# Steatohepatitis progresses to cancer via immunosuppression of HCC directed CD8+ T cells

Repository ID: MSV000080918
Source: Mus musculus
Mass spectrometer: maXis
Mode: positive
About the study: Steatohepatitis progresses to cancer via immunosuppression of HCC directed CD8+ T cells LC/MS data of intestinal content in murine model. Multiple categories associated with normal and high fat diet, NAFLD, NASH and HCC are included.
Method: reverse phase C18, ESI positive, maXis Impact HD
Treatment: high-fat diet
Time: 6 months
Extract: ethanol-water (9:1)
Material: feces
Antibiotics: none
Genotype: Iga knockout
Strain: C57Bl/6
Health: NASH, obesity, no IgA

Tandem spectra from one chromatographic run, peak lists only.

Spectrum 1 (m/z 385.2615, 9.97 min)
385.259	318
357.293	232
356.195	300
355.191	951
354.200	297
339.291	392
337.178	250
266.257	164
265.253	999
247.243	485
135.115	375
125.097	170
111.114	223
109.099	196
97.100	232
95.082	380
83.082	277
81.066	217

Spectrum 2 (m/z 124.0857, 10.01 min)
124.087	999
100.938	76

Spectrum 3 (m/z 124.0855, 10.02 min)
124.084	999
114.959	39
113.960	46
99.946	46
84.046	44

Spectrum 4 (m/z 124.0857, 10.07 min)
124.085	999
80.047	49

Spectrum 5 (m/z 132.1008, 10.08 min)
132.100	999
123.962	86
122.968	71
121.964	438
119.021	36
115.966	37
113.961	95
103.953	64
86.094	920

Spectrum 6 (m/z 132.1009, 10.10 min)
132.101	999
123.963	55
122.966	67
121.964	723
116.968	77
115.956	67
112.016	109
111.021	125
92.945	74
90.947	87
87.098	77
86.092	803

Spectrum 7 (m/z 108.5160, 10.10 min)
98.013	252
96.008	831
94.993	145
90.942	191
87.072	145
87.002	999
86.005	206

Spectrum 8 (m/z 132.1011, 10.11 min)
132.100	999
128.960	94
121.967	329
120.024	89
112.850	26
111.017	72
106.008	31
101.007	58
87.097	53
86.093	341

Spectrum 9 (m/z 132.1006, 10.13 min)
132.099	568
123.965	83
121.964	534
121.855	44
115.961	44
111.018	44
109.000	57
100.010	51
97.010	87
87.094	53
87.083	55
86.093	999

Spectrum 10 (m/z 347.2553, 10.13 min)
347.256	999
345.244	122
345.198	12
343.789	20
341.887	25
311.290	23
269.026	19
244.008	15
235.158	12
233.804	27
230.142	18
195.047	24
191.145	24
183.071	28
155.032	18
117.089	15
84.079	15
81.069	25

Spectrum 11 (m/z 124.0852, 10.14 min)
124.085	999
124.039	526
124.014	70
123.963	156
123.090	67
123.056	31
122.974	25

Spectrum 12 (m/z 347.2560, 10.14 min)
347.258	999
345.236	131
344.039	26
343.212	36
342.926	24
340.226	45
272.265	32
245.883	38
239.734	38
205.158	18
200.145	36
125.045	30

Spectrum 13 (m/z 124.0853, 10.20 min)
124.086	999
107.059	51
99.945	40
90.945	45
83.047	58

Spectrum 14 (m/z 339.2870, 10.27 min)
339.285	999
337.351	56
337.278	272
337.235	79
337.110	138
331.209	69
325.266	157
325.096	85
296.289	95
296.201	82
291.040	88
261.183	69
246.050	75
218.859	56
207.018	69
196.065	69
155.106	72
149.127	69

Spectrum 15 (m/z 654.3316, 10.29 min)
651.449	42
639.309	56
638.308	386
637.305	999
637.231	42
583.260	46
582.249	140
581.248	354
581.206	42
526.182	51
525.183	100
395.193	41
393.086	218
391.169	57
339.294	119
339.222	46
337.270	72
337.024	285

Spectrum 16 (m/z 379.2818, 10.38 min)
379.283	999
377.273	205
374.284	19
372.729	26
361.748	22
336.222	22
331.213	70
328.407	28
321.238	19
313.207	57
311.194	21
295.192	21
255.228	19
244.094	15
224.119	22
141.020	27
93.069	30
81.066	28

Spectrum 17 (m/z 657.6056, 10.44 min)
655.525	60
655.479	45
655.408	32
329.301	27
313.292	27
312.300	219
311.294	999
311.259	56
265.254	225
248.249	48
247.243	148
247.203	29
202.162	27
163.149	91
149.131	45
140.143	27
136.119	40
135.115	40

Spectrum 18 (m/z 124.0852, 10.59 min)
124.083	999
121.963	53
105.950	44
100.948	47

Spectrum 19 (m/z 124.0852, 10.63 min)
124.086	999
115.963	31

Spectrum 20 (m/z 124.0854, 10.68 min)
124.086	999
115.957	33
104.949	26

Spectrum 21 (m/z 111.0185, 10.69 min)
111.018	166
109.018	284
107.015	421
106.015	813
100.009	196
99.011	304
98.004	284
97.007	999
88.001	304
78.997	304

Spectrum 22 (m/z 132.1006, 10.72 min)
132.099	526
123.957	30
121.965	405
116.971	50
115.963	36
111.956	29
110.014	61
109.016	100
101.012	100
98.949	43
98.004	50
86.094	999

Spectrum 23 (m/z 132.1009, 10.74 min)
132.100	999
124.966	72
123.966	198
122.961	45
121.964	806
115.962	134
113.964	64
111.021	74
107.014	55
97.007	79
88.002	107
87.097	74
86.094	763

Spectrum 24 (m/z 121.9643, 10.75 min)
121.964	999
101.024	70
80.045	46

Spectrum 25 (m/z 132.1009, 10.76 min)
132.101	966
123.967	53
121.985	80
121.965	612
115.964	98
112.964	40
108.918	87
107.015	31
106.012	60
103.058	80
88.124	47
88.005	200
87.098	62
86.094	999
86.069	67
80.938	56

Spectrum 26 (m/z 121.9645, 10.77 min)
121.964	999
103.953	28

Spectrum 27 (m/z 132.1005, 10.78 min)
132.100	800
123.963	110
121.964	778
116.032	47
115.962	32
106.011	110
105.949	47
98.951	36
98.006	83
97.007	97
87.096	54
86.093	999
82.922	25
74.909	59

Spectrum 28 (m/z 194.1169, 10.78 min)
194.114	999
172.978	79
171.961	104
159.109	55
151.149	79
135.047	82
135.029	86
134.068	79
109.958	67

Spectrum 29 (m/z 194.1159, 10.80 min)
194.117	999
192.124	48
180.072	51
172.977	83
154.960	48
149.129	53
144.980	53
136.043	69
135.045	281
134.967	60

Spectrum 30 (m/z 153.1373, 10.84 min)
153.137	999
134.072	120
116.968	93
113.936	57
